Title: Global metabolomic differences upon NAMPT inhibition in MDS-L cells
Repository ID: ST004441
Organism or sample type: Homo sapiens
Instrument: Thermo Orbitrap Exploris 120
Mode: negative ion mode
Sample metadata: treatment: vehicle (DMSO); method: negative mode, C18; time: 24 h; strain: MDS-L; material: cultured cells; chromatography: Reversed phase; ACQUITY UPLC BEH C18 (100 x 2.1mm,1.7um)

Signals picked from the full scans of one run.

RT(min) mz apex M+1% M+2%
2.09 401.302 4.4e5 28 -
2.09 239.060 6.1e6 6 11
2.09 223.028 2.2e6 6 10
2.09 240.059 8.8e5 - -
2.10 366.222 8.5e5 - -
2.11 80.917 5.9e5 - -
2.12 465.305 9.0e5 25 -
2.12 239.129 7.0e5 16 -
2.13 243.197 7.0e5 18 -
2.14 366.221 1.1e6 - -
2.14 112.986 7.4e5 - -
2.14 227.165 4.4e5 - -
2.15 207.139 1.5e6 17 -
2.15 445.200 2.2e6 21 -
2.15 431.184 1.2e6 22 -
2.15 421.155 7.0e5 22 37
2.15 722.513 4.6e5 - -
2.15 419.151 1.8e6 - -
2.15 453.271 1.6e6 - -
2.15 429.180 6.6e5 16 -
2.16 473.218 3.8e7 28 4
2.16 157.123 1.2e7 11 -
2.16 459.203 7.8e6 27 6
2.16 449.174 3.6e6 29 33
2.16 365.164 3.4e6 9 12
2.16 487.419 1.5e6 31 -
2.16 403.289 7.1e5 - -
2.16 463.328 5.8e5 29 -
2.16 383.175 5.6e5 15 -
2.16 571.327 5.1e5 44 -
2.16 239.126 4.1e5 - -
2.18 211.134 3.0e6 12 -
2.18 411.170 1.0e6 - -
2.18 255.197 8.1e5 16 -
2.18 519.391 1.2e6 - -
2.18 377.290 5.5e5 - -
2.18 449.295 5.2e5 - -
2.19 618.477 5.5e5 33 -
2.19 126.965 1.0e6 - -
2.19 80.917 6.1e5 - -
2.20 313.238 1.3e6 18 -
2.20 454.274 4.1e5 18 -
2.20 375.294 1.6e7 21 2
2.20 351.203 6.3e6 12 -
2.20 865.503 8.1e5 67 -
2.20 417.341 7.9e5 - -
2.20 413.197 4.6e5 44 -
2.21 389.309 6.2e7 23 3
2.21 365.218 1.1e7 15 7
2.21 305.197 9.1e6 13 8
2.21 533.406 2.4e6 33 5
2.21 117.929 6.1e5 - -
2.21 306.197 6.5e5 - -
2.21 428.874 5.6e5 - -
2.22 112.986 1.1e6 - -
2.22 136.892 7.9e5 - -
2.22 134.895 2.4e6 - -
2.22 83.050 2.3e6 5 -
2.22 315.254 1.6e6 21 -
2.22 225.150 5.0e5 11 -
2.23 257.176 1.1e8 15 1
2.23 587.471 7.7e6 39 7
2.23 563.381 3.1e6 36 5
2.23 339.179 2.1e6 16 -
2.23 515.359 1.5e6 34 -
2.23 127.040 1.3e6 - -
2.23 325.163 1.0e6 21 -
2.23 446.170 8.6e5 18 -
2.23 665.449 7.9e5 48 -
2.23 671.380 6.9e5 41 -
2.23 315.135 6.1e5 17 48
2.23 537.341 5.7e5 - -
2.23 183.139 1.6e6 13 -
2.23 421.148 7.9e5 20 10
2.23 353.164 7.5e5 12 -
2.24 313.079 3.3e6 5 16
2.24 314.078 6.7e5 - -
2.24 91.022 5.8e5 - -
2.24 297.047 5.2e5 - -
2.24 392.309 5.0e5 - -
2.24 366.222 1.4e6 - -
2.24 255.233 7.0e5 19 -
2.25 171.139 6.0e6 10 -
2.25 470.261 1.4e6 - -
2.25 501.435 9.8e5 37 6
2.25 243.197 9.3e5 19 -
2.25 118.927 5.9e5 - -
2.26 65.015 2.8e6 - -
2.26 348.203 7.1e5 - -
2.26 372.294 6.3e5 23 -
2.27 445.239 1.1e6 25 -
2.27 82.954 4.8e5 - -
2.27 887.566 4.4e5 51 -
2.28 467.287 5.5e6 - -
2.28 311.169 1.8e6 - -
2.28 343.171 1.6e6 - -
2.28 407.265 1.1e6 - -
2.28 271.228 9.5e5 19 -
2.28 342.178 5.1e5 - -
2.28 127.001 5.8e5 - -
2.29 365.265 5.1e6 - -
2.29 341.174 4.1e6 - -
2.29 443.242 3.5e6 19 2
2.29 367.262 1.9e6 - -
2.29 265.148 1.8e6 - -
2.29 425.185 1.7e6 - -
2.29 325.184 1.5e6 19 -
2.29 468.290 1.3e6 - -
2.29 339.200 8.8e5 - -
2.29 297.153 7.6e5 - -
2.29 885.550 4.8e5 64 -
2.29 293.179 4.4e5 - -
2.30 65.015 1.8e6 - -
2.30 269.212 7.2e5 20 -
2.31 82.954 5.8e5 - -
2.31 221.155 4.1e5 11 -
2.32 197.155 5.1e5 - -
2.32 78.919 6.4e5 - -
2.34 185.155 7.4e5 15 -
2.35 233.155 6.7e5 16 -
2.35 297.244 4.6e5 18 -
2.36 123.902 9.3e5 - -
2.36 366.222 9.2e5 - -
2.36 368.266 4.2e5 - -
2.37 80.917 6.5e5 - -
2.37 165.041 6.0e5 - -
2.39 78.919 6.5e5 - -
2.41 80.917 7.1e5 - -
2.41 366.221 6.2e5 - -
2.42 205.160 8.0e6 15 2
2.42 211.170 4.2e5 - -
2.42 366.269 8.6e5 - -
2.42 511.358 6.2e5 33 -
2.44 123.902 8.7e5 - -
2.45 199.170 2.7e6 13 -
2.45 529.466 1.0e6 34 -
2.45 213.186 4.3e5 16 -
2.46 299.259 5.9e5 21 -
2.46 173.046 8.0e5 - -
2.46 297.244 4.9e5 21 -
2.51 271.228 5.7e5 - -
2.52 225.186 5.1e5 15 -
2.53 123.902 7.9e5 - -
2.54 564.344 6.1e5 33 11
2.55 239.060 4.7e5 9 11
2.57 213.186 5.5e5 - -
2.61 695.312 2.9e6 39 11
2.61 681.296 6.4e5 33 10
2.61 671.268 6.2e5 39 34
2.61 753.227 5.3e5 46 13
2.61 123.902 7.9e5 - -
2.61 327.233 6.6e5 26 -
2.61 698.286 5.4e5 38 11
2.63 78.919 6.4e5 - -
2.64 127.001 5.8e5 - -
2.65 80.917 6.3e5 - -
2.66 78.919 5.7e5 - -
2.68 127.001 5.9e5 - -
2.69 78.919 6.2e5 - -
2.70 80.917 6.4e5 - -
2.71 227.202 4.8e6 15 1
2.71 557.497 1.5e6 38 6
2.71 303.233 8.4e5 22 -
2.74 78.919 6.1e5 - -
2.74 329.249 5.9e5 27 -
2.75 253.217 1.4e6 18 -
2.76 309.174 4.7e5 - -
2.77 65.015 2.4e6 - -
2.78 173.046 7.8e5 - -
2.78 80.917 6.6e5 - -
2.84 241.217 1.4e6 18 -
2.84 112.986 1.8e6 - -
2.85 118.933 4.7e5 - -
2.85 173.046 7.9e5 - -
2.87 123.902 5.9e5 - -
2.87 78.919 5.8e5 - -
2.89 241.217 1.6e6 - -
2.89 65.015 1.2e6 6 -
2.91 118.933 4.8e5 - -
2.92 80.917 6.1e5 - -
2.93 78.919 6.1e5 - -
2.94 118.933 4.6e5 - -
2.96 123.902 6.6e5 - -
3.00 161.914 4.9e5 - -
3.00 267.233 5.9e5 15 -
3.02 78.919 6.2e5 - -
3.03 80.917 5.6e5 - -
3.05 80.917 5.8e5 - -
3.10 80.917 6.4e5 - -
3.11 351.221 1.4e6 17 4
3.11 337.236 9.0e5 20 -
3.11 159.939 5.2e5 - -
3.11 511.473 5.2e5 35 12
3.11 255.233 3.8e7 17 1
3.11 585.528 4.6e6 38 6
3.11 510.365 5.8e5 - -
3.11 536.381 5.6e5 - -
3.11 118.933 5.5e5 - -
3.15 281.249 4.6e6 19 2
3.15 611.544 5.7e5 43 7
3.16 78.919 6.3e5 - -
3.16 509.362 1.7e6 - -
3.26 173.046 5.2e5 - -
3.28 269.249 4.4e5 - -
3.33 417.322 5.5e5 31 -
3.37 161.914 7.0e5 - -
3.37 173.046 5.9e5 - -
3.37 269.249 7.4e5 19 -
3.45 161.914 7.0e5 - -
3.46 78.919 6.0e5 - -
3.50 78.919 5.8e5 - -
3.50 123.902 4.4e5 - -
3.53 295.264 4.4e5 20 -
3.54 78.919 5.5e5 - -
3.60 78.919 6.3e5 - -
3.63 65.015 8.6e5 - -
3.64 216.854 3.7e6 - -
3.64 99.926 4.8e5 - -
3.65 123.902 7.2e5 - -
3.67 87.009 4.2e5 - -
3.68 156.945 5.4e5 - -
3.68 214.859 4.1e5 - -
3.69 217.854 8.5e5 - -
3.69 161.914 5.9e5 - -
3.70 134.895 4.4e6 - -
3.70 136.892 1.5e6 - -
3.71 613.560 1.2e6 41 10
3.71 135.895 5.0e5 - -
3.71 275.054 4.3e5 12 43
3.71 285.271 4.1e5 - -
3.73 101.024 5.4e5 - -
3.73 158.939 1.0e7 - -
3.74 116.928 1.2e8 - -
3.74 283.264 2.2e7 19 -
3.74 117.929 1.3e7 7 1
3.74 114.934 5.9e6 - -
3.74 118.927 3.4e6 5 -
3.74 159.939 1.4e6 - -
3.74 379.252 1.1e6 17 -
3.74 173.046 6.5e5 8 -
3.74 341.174 5.5e5 - -
3.74 256.846 6.5e5 - -
3.74 87.009 5.8e5 - -
3.74 99.926 4.9e5 - -
3.75 101.024 8.4e5 6 -
3.75 329.288 5.0e5 26 -
3.75 134.866 4.6e5 - -
3.75 88.004 1.4e6 - -
3.75 112.986 8.6e5 - -
3.75 221.121 7.4e5 9 -
3.75 231.087 7.0e5 9 -
3.76 128.035 2.6e6 - -
3.76 103.040 2.2e6 5 -
3.76 239.078 1.1e6 10 9
3.76 215.092 5.8e5 15 -
3.76 129.056 4.1e5 - -
3.76 375.294 4.2e6 19 3
3.76 160.936 1.1e6 - -
3.76 365.218 9.0e5 14 7
3.76 155.002 8.6e5 - -
3.76 305.197 7.2e5 16 -
3.76 534.409 6.2e5 - -
3.76 255.233 5.8e5 21 -
3.76 391.306 4.7e5 - -
3.77 519.391 8.5e5 32 -
3.77 722.513 5.4e5 46 13
3.77 351.203 5.1e5 - -
3.77 145.051 5.5e5 - -
3.78 132.868 2.3e6 - -
3.78 89.024 1.1e6 3 -
3.78 136.863 5.8e5 - -
3.78 478.390 5.0e5 34 5
3.79 141.017 8.7e6 4 1
3.79 223.798 2.5e6 - -
3.79 127.001 2.2e6 - -
3.79 221.801 1.8e6 - -
3.79 247.843 1.5e6 - -
3.79 134.865 1.4e6 - -
3.79 245.845 1.3e6 - -
3.79 225.796 1.1e6 - -
3.79 249.841 5.0e5 - -
3.79 123.902 1.8e6 - -
3.79 234.976 1.3e6 7 39
3.79 212.835 9.6e5 - -
3.79 214.833 9.2e5 - -
3.79 235.974 7.5e5 - -
3.79 125.900 6.4e5 - -
3.79 147.947 6.3e5 - -
3.79 146.966 4.3e5 - -
3.80 171.103 5.0e5 8 -
3.80 276.874 1.4e6 - -
3.80 196.902 1.1e6 - -
3.80 450.359 6.4e5 30 -
3.80 200.893 5.4e5 - -
3.81 134.895 1.4e6 - -
3.81 98.972 4.5e5 - -
3.81 96.960 7.6e5 - -
3.82 114.936 7.3e5 - -
3.83 130.931 5.5e5 - -
3.83 257.176 5.2e5 14 -
3.87 96.970 2.0e6 - -
3.90 194.906 4.0e6 - -
3.90 136.892 4.4e5 - -
3.91 195.906 6.3e5 10 -
3.92 272.883 4.4e5 - -
4.01 196.895 5.0e5 - -
4.03 65.015 9.2e5 - -
4.03 294.831 5.8e5 - -
4.05 216.854 9.6e5 - -
